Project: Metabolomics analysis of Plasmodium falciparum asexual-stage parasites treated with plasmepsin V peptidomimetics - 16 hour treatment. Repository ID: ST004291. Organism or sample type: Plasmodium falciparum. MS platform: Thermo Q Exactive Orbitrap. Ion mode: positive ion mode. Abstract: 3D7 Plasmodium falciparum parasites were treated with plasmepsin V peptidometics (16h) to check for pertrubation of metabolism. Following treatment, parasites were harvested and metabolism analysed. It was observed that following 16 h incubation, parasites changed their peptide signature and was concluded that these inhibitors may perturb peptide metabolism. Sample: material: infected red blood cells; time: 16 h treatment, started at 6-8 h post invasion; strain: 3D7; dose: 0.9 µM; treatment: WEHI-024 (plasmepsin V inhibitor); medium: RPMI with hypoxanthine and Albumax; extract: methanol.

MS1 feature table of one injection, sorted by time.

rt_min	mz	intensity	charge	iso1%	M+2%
13.45	1033.158	5.0e4	-	-	-
13.45	360.043	4.5e4	-	-	-
13.45	247.079	4.1e4	-	-	-
13.45	207.086	3.4e4	-	-	-
13.45	163.075	3.1e4	-	-	-
13.46	461.271	1.2e5	-	-	-
13.46	453.277	7.8e4	-	-	-
13.46	365.083	5.3e4	-	-	-
13.46	498.401	4.7e4	-	-	-
13.48	239.139	9.4e4	-	-	-
13.48	1011.177	5.3e4	-	-	-
13.49	360.223	9.7e4	-	-	-
13.49	614.181	6.0e4	-	-	-
13.49	263.052	5.8e4	-	-	-
13.51	136.062	1.9e5	-	-	-
13.51	708.078	1.8e5	1	31	-
13.51	697.086	9.4e4	-	-	-
13.51	686.597	9.3e4	-	-	-
13.51	816.700	8.4e4	-	-	-
13.51	97.029	8.0e4	-	-	-
13.51	716.065	7.7e4	-	-	-
13.51	544.072	6.4e4	-	-	-
13.51	1014.644	6.3e4	-	-	-
13.51	272.233	5.8e4	-	-	-
13.51	1028.640	5.7e4	-	-	-
13.51	236.080	5.5e4	-	-	-
13.51	385.130	5.3e4	-	-	-
13.53	524.057	2.3e5	1	22	-
13.53	675.105	2.2e5	2	67	-
13.53	428.034	1.8e5	-	-	-
13.53	683.090	1.2e5	-	-	-
13.53	564.049	6.7e4	-	-	-
13.53	713.562	6.0e4	-	-	-
13.53	242.123	5.5e4	-	-	-
13.53	724.556	4.6e4	-	-	-
13.53	808.032	4.1e4	-	-	-
13.53	286.149	3.9e4	-	-	-
13.53	787.666	3.9e4	-	-	-
13.54	694.082	1.7e5	1	32	-
13.54	104.070	1.6e5	-	-	-
13.54	1017.649	1.0e5	2	78	-
13.54	1006.661	1.0e5	2	91	-
13.54	1026.137	7.0e4	-	-	-
13.54	813.680	5.9e4	-	-	-
13.54	187.108	5.7e4	-	-	-
13.56	705.073	2.1e5	2	43	-
13.56	724.050	2.0e5	1	41	-
13.56	212.134	1.2e5	-	-	-
13.56	244.092	1.1e5	-	-	-
13.56	226.180	5.8e4	-	-	-
13.56	716.566	5.8e4	-	-	-
13.56	136.056	3.5e4	-	-	-
13.57	219.047	1.7e5	-	-	-
13.57	416.155	1.1e5	-	-	-
13.57	351.249	9.3e4	-	-	-
13.57	1036.625	8.0e4	-	-	-
13.57	160.901	8.0e4	-	-	-
13.57	683.591	6.4e4	-	-	-
13.57	205.118	6.3e4	-	-	-
13.57	721.047	5.0e4	-	-	-
13.57	168.069	4.6e4	-	-	-
13.59	694.583	9.7e4	-	-	-
13.59	413.790	9.6e4	-	-	-
13.59	212.054	8.0e4	-	-	-
13.59	382.127	5.3e4	-	-	-
13.61	212.061	1.0e5	-	-	-
13.61	334.066	6.8e4	-	-	-
13.61	233.113	6.2e4	-	-	-
13.61	462.849	4.1e4	-	-	-
13.61	173.128	3.8e4	-	-	-
13.62	472.376	8.9e4	-	-	-
13.64	235.021	2.7e5	-	-	-
13.64	123.055	2.4e5	-	-	-
13.64	212.074	1.7e5	-	-	-
13.64	349.117	1.7e5	-	-	-
13.64	713.060	1.3e5	-	-	-
13.64	284.079	1.3e5	-	-	-
13.64	740.025	8.9e4	-	-	-
13.64	343.552	8.4e4	-	-	-
13.64	212.175	5.9e4	-	-	-
13.64	389.151	5.6e4	-	-	-
13.64	401.125	5.5e4	-	-	-
13.64	176.875	5.3e4	-	-	-
13.64	177.091	5.2e4	-	-	-
13.64	131.118	4.9e4	-	-	-
13.64	252.074	4.7e4	-	-	-
13.65	179.055	2.9e5	-	-	-
13.65	235.117	1.2e5	-	-	-
13.65	243.024	5.9e4	-	-	-
13.65	257.003	5.8e4	-	-	-
13.65	188.128	4.7e4	-	-	-
13.67	309.129	9.6e4	-	-	-
13.67	340.328	6.5e4	-	-	-
13.67	133.049	4.4e4	-	-	-
13.67	227.050	4.2e4	-	-	-
13.69	388.150	2.0e5	-	-	-
13.69	279.000	6.7e4	-	-	-
13.69	296.065	6.6e4	-	-	-
13.69	241.155	4.2e4	-	-	-
13.69	241.129	3.4e4	-	-	-
13.70	173.081	7.5e4	-	-	-
13.70	214.128	6.9e4	-	-	-
13.72	352.116	2.1e5	-	-	-
13.72	231.145	8.4e4	-	-	-
13.72	280.051	5.5e4	-	-	-
13.72	736.951	5.2e4	-	-	-
13.72	302.899	4.7e4	-	-	-
13.73	332.090	2.0e5	-	-	-
13.73	85.028	5.5e4	-	-	-
13.73	272.977	4.9e4	-	-	-
13.73	281.045	4.9e4	-	-	-
13.73	151.032	4.5e4	-	-	-
13.73	243.118	4.2e4	-	-	-
13.75	183.069	8.2e4	-	-	-
13.75	231.116	7.3e4	-	-	-
13.75	738.949	6.3e4	-	-	-
13.77	733.995	2.0e5	-	-	-
13.77	99.044	1.2e5	-	-	-
13.77	720.017	6.1e4	-	-	-
13.77	87.044	4.3e4	-	-	-
13.78	158.154	4.6e4	-	-	-
13.78	212.012	4.0e4	-	-	-
13.78	326.280	3.9e4	-	-	-
13.78	226.108	3.4e4	-	-	-
13.78	310.242	3.3e4	-	-	-
13.80	718.019	5.3e4	-	-	-
13.80	340.046	4.6e4	-	-	-
13.81	111.044	2.0e5	-	-	-
13.81	340.302	1.1e5	-	-	-
13.81	183.103	8.3e4	-	-	-
13.81	183.065	6.1e4	-	-	-
13.81	682.517	5.1e4	-	-	-
13.81	336.086	4.8e4	-	-	-
13.81	104.107	4.2e4	-	-	-
13.81	212.015	3.8e4	-	-	-
13.83	473.119	2.5e5	1	24	-
13.83	118.122	1.5e5	-	-	-
13.83	237.063	1.0e5	-	-	-
13.83	112.050	9.0e4	-	-	-
13.83	349.072	4.9e4	-	-	-
13.84	711.068	2.4e5	1	22	-
13.84	124.999	5.2e4	-	-	-
13.84	235.688	4.9e4	-	-	-
13.84	195.065	4.5e4	-	-	-
13.86	376.226	8.9e4	-	-	-
13.86	230.078	4.7e4	-	-	-
13.86	552.058	3.4e4	-	-	-
13.86	893.998	3.2e4	-	-	-
13.88	344.065	2.0e5	-	-	-
13.88	212.122	4.2e4	-	-	-
13.89	717.059	1.5e5	-	-	-
13.89	362.076	7.5e4	-	-	-
13.89	724.528	4.9e4	-	-	-
13.89	511.075	4.6e4	-	-	-
13.89	884.532	3.5e4	-	-	-
13.91	713.065	2.7e5	-	-	-
13.91	730.000	9.1e4	-	-	-
13.91	719.056	7.1e4	-	-	-
13.92	715.062	2.4e5	-	-	-
13.92	169.049	1.1e5	-	-	-
13.92	212.067	6.9e4	-	-	-
13.92	241.092	4.3e4	-	-	-
13.92	198.089	4.0e4	-	-	-
13.94	112.896	2.5e5	-	-	-
13.94	384.149	2.0e5	1	26	-
13.94	187.060	1.9e5	-	-	-
13.94	240.107	1.5e5	-	-	-
13.94	709.071	1.3e5	-	-	-
13.94	246.784	5.6e4	-	-	-
13.94	413.179	4.8e4	-	-	-
13.94	162.076	4.8e4	-	-	-
13.94	671.177	4.7e4	-	-	-
13.94	186.077	4.4e4	-	-	-
13.94	338.050	4.2e4	-	-	-
13.94	885.534	3.7e4	-	-	-
13.96	731.997	1.7e5	-	-	-
13.96	114.893	1.3e5	-	-	-
13.96	209.165	1.2e5	-	-	-
13.96	330.139	1.1e5	-	-	-
13.96	251.164	7.9e4	-	-	-
13.96	413.140	6.2e4	-	-	-
13.96	163.075	5.1e4	-	-	-
13.96	127.039	4.7e4	-	-	-
13.96	750.928	3.4e4	-	-	-
13.97	320.716	6.7e4	-	-	-
13.99	247.092	1.3e5	-	-	-
13.99	669.178	9.8e4	-	-	-
13.99	300.203	9.0e4	-	-	-
13.99	204.087	6.0e4	-	-	-
13.99	262.757	5.3e4	-	-	-
13.99	128.070	5.1e4	-	-	-
14.00	735.992	2.1e5	-	-	-
14.00	737.988	1.2e5	-	-	-
14.00	752.924	1.2e5	-	-	-
14.00	286.149	8.9e4	-	-	-
14.00	262.085	7.8e4	-	-	-
14.00	122.081	7.2e4	-	-	-
14.00	285.241	6.8e4	-	-	-
14.00	130.159	3.3e4	-	-	-
14.02	180.086	2.9e5	-	-	-
14.02	308.032	1.6e5	-	-	-
14.02	754.922	1.3e5	-	-	-
14.02	281.045	1.3e5	-	-	-
14.02	290.080	1.1e5	-	-	-
14.02	212.135	7.9e4	-	-	-
14.02	758.916	7.3e4	-	-	-
14.02	351.250	6.7e4	-	-	-
14.02	213.178	6.4e4	-	-	-
14.02	132.025	6.1e4	-	-	-
14.02	679.570	3.8e4	-	-	-
14.04	235.021	2.4e5	-	-	-
14.04	308.062	2.3e5	-	-	-
14.04	351.068	1.3e5	-	-	-
14.04	756.920	1.3e5	-	-	-
14.04	340.225	1.3e5	-	-	-
14.04	479.917	1.2e5	-	-	-
14.04	133.063	8.9e4	-	-	-
14.04	775.851	7.8e4	-	-	-
14.04	307.951	6.9e4	-	-	-
14.04	212.128	6.3e4	-	-	-
14.04	794.785	4.3e4	-	-	-
14.04	358.979	3.4e4	-	-	-
14.05	114.055	1.2e5	-	-	-
14.05	203.053	1.1e5	-	-	-
14.07	308.053	2.8e5	-	-	-
14.07	343.151	1.5e5	-	-	-
14.07	340.216	1.4e5	-	-	-
14.07	372.149	1.1e5	-	-	-
14.07	302.565	1.1e5	-	-	-
14.07	751.019	1.1e5	-	-	-
14.07	245.058	9.1e4	-	-	-
14.07	349.766	9.0e4	-	-	-
14.07	162.021	8.1e4	-	-	-
14.07	481.914	4.2e4	-	-	-
14.10	519.178	1.3e5	-	-	-
14.10	768.992	6.0e4	-	-	-
14.10	132.027	5.0e4	-	-	-
14.11	179.048	2.4e5	-	-	-
14.11	233.059	1.9e5	-	-	-
14.11	693.082	1.3e5	-	-	-
14.11	349.046	5.3e4	-	-	-
14.13	405.984	2.8e5	-	-	-
14.13	132.051	2.7e5	-	-	-
14.13	268.190	1.8e5	-	-	-
14.13	244.202	1.6e5	-	-	-
14.14	87.079	2.8e5	-	-	-
14.14	368.028	2.8e5	-	-	-
14.14	615.173	2.6e5	-	-	-
14.14	291.064	1.9e5	-	-	-
14.14	285.240	6.7e4	-	-	-
14.16	439.160	2.0e5	-	-	-
14.16	731.037	2.0e5	-	-	-
14.16	497.889	1.5e5	-	-	-
14.18	804.953	9.3e4	-	-	-
14.19	343.305	1.7e5	-	-	-
14.19	342.264	8.5e4	-	-	-
14.19	810.576	7.3e4	-	-	-
14.19	373.232	6.9e4	-	-	-
14.21	157.074	1.9e5	-	-	-
14.21	495.890	1.8e5	-	-	-
14.21	788.977	9.3e4	-	-	-
14.21	212.084	8.0e4	-	-	-
14.22	115.050	9.0e4	-	-	-
14.22	196.031	8.2e4	-	-	-
14.24	227.677	2.9e5	-	-	-
14.24	766.992	2.6e5	-	-	-
14.24	584.412	1.6e5	-	-	-
14.24	121.069	9.7e4	-	-	-
14.25	423.956	2.7e5	-	-	-
14.25	315.142	2.4e5	-	-	-
14.25	349.766	1.4e5	-	-	-
14.27	697.536	2.1e5	-	-	-
14.27	100.112	6.1e4	-	-	-
14.28	413.288	1.9e5	2	57	-
14.30	259.985	2.2e5	-	-	-
14.32	184.041	1.1e5	-	-	-
14.32	185.069	7.1e4	-	-	-
14.33	206.055	1.3e5	-	-	-
14.35	132.034	2.9e5	-	-	-
14.35	195.977	1.5e5	-	-	-
14.35	158.081	1.1e5	-	-	-
14.35	98.984	9.9e4	-	-	-
14.35	364.117	9.6e4	-	-	-
14.35	285.240	8.7e4	-	-	-
14.36	262.050	1.0e5	-	-	-
14.38	237.108	1.4e5	-	-	-
14.38	160.901	1.3e5	-	-	-
14.38	638.698	1.3e5	-	-	-
14.38	252.144	1.2e5	-	-	-
14.38	124.999	1.1e5	-	-	-
14.38	384.150	8.1e4	-	-	-
14.38	393.311	3.2e4	-	-	-
14.40	462.349	1.0e5	-	-	-
14.40	86.096	3.7e4	-	-	-
14.41	184.095	1.4e5	-	-	-
14.41	100.112	1.2e5	-	-	-
14.41	250.188	6.4e4	-	-	-
14.41	216.867	6.1e4	-	-	-
14.43	340.225	8.0e4	-	-	-
14.43	112.087	3.7e4	-	-	-
14.44	351.249	6.8e4	-	-	-
14.44	476.742	6.5e4	-	-	-
14.44	196.031	6.3e4	-	-	-
14.44	189.123	5.8e4	-	-	-
14.46	306.129	9.4e4	-	-	-
14.46	212.116	8.9e4	-	-	-
14.46	199.169	6.9e4	-	-	-
14.46	245.186	6.9e4	-	-	-
14.46	302.564	6.6e4	-	-	-
14.46	177.091	3.4e4	-	-	-
14.46	288.007	3.4e4	-	-	-
14.48	472.375	7.5e4	-	-	-
14.48	340.161	7.3e4	-	-	-
14.48	245.954	5.3e4	-	-	-
14.48	301.920	5.2e4	-	-	-
14.48	640.697	5.1e4	-	-	-
14.48	156.060	3.5e4	-	-	-
14.49	351.068	6.0e4	-	-	-
14.49	400.243	5.1e4	-	-	-
14.49	333.145	3.3e4	-	-	-
14.51	268.085	6.7e4	-	-	-
14.51	173.081	6.5e4	-	-	-
14.51	309.058	6.1e4	-	-	-
14.51	213.177	5.2e4	-	-	-
14.51	221.042	4.7e4	-	-	-
14.51	158.154	3.1e4	-	-	-
14.52	232.091	1.6e5	-	-	-
14.52	100.112	1.1e5	-	-	-
14.52	148.014	7.1e4	-	-	-
14.52	268.103	6.5e4	-	-	-
14.52	470.144	6.4e4	-	-	-
14.52	222.112	6.2e4	-	-	-
14.52	359.147	5.4e4	-	-	-
14.52	204.005	5.0e4	-	-	-
14.54	225.970	9.5e4	-	-	-
14.54	663.750	6.4e4	-	-	-
14.55	186.106	2.7e5	-	-	-
14.55	249.108	2.2e5	-	-	-
14.55	229.181	9.2e4	-	-	-
14.55	148.012	8.7e4	-	-	-
14.55	340.190	8.3e4	-	-	-
14.55	284.222	6.4e4	-	-	-
14.55	122.081	6.2e4	-	-	-
14.55	884.714	6.1e4	-	-	-
14.55	342.264	5.8e4	-	-	-
14.55	486.891	5.6e4	-	-	-
14.55	234.077	3.6e4	-	-	-
14.55	709.854	3.5e4	-	-	-
14.55	691.881	3.4e4	-	-	-
14.55	435.058	3.4e4	-	-	-
14.55	463.838	3.2e4	-	-	-
14.57	408.981	2.2e5	-	-	-
14.57	461.839	1.0e5	-	-	-
14.57	215.618	8.4e4	-	-	-
14.57	174.087	6.1e4	-	-	-
14.57	150.027	5.9e4	-	-	-
14.57	131.034	3.7e4	-	-	-
14.57	499.794	3.6e4	-	-	-
14.59	149.058	1.3e5	-	-	-
14.59	584.847	1.2e5	-	-	-
14.59	631.944	9.4e4	-	-	-
14.59	392.287	7.8e4	-	-	-
14.59	327.008	7.6e4	-	-	-
14.59	410.979	7.0e4	-	-	-
14.59	786.755	6.6e4	-	-	-
14.59	207.998	3.9e4	-	-	-
14.59	130.966	3.3e4	-	-	-
14.60	317.894	2.5e5	-	-	-
14.60	484.893	1.7e5	-	-	-
14.60	361.884	1.4e5	-	-	-
14.60	263.926	1.1e5	-	-	-
14.60	669.898	1.0e5	-	-	-
14.60	319.892	9.3e4	-	-	-
14.60	371.024	8.9e4	-	-	-
14.60	707.855	8.7e4	-	-	-
14.60	815.697	7.6e4	-	-	-
14.60	323.144	7.6e4	-	-	-
14.60	218.111	6.7e4	-	-	-
14.60	430.963	6.7e4	-	-	-
14.60	383.216	6.5e4	-	-	-
14.60	586.845	6.4e4	-	-	-
14.62	684.803	1.1e5	-	-	-
14.62	209.069	7.2e4	-	-	-
14.62	88.075	3.5e4	-	-	-
14.63	661.751	1.3e5	-	-	-
14.63	784.758	8.6e4	-	-	-
14.63	686.802	7.4e4	-	-	-
14.65	167.034	1.4e5	-	-	-
14.65	130.159	3.7e4	-	-	-
14.65	157.170	3.3e4	-	-	-
14.67	180.086	2.0e5	-	-	-
14.67	130.039	1.6e5	-	-	-
14.67	399.839	9.9e4	-	-	-
14.67	561.797	9.4e4	-	-	-
14.67	763.703	4.2e4	-	-	-
14.68	274.103	2.9e5	-	-	-
14.68	195.101	2.5e5	-	-	-
14.68	335.063	2.2e5	-	-	-
14.68	130.030	1.2e5	-	-	-
14.68	761.706	1.1e5	-	-	-
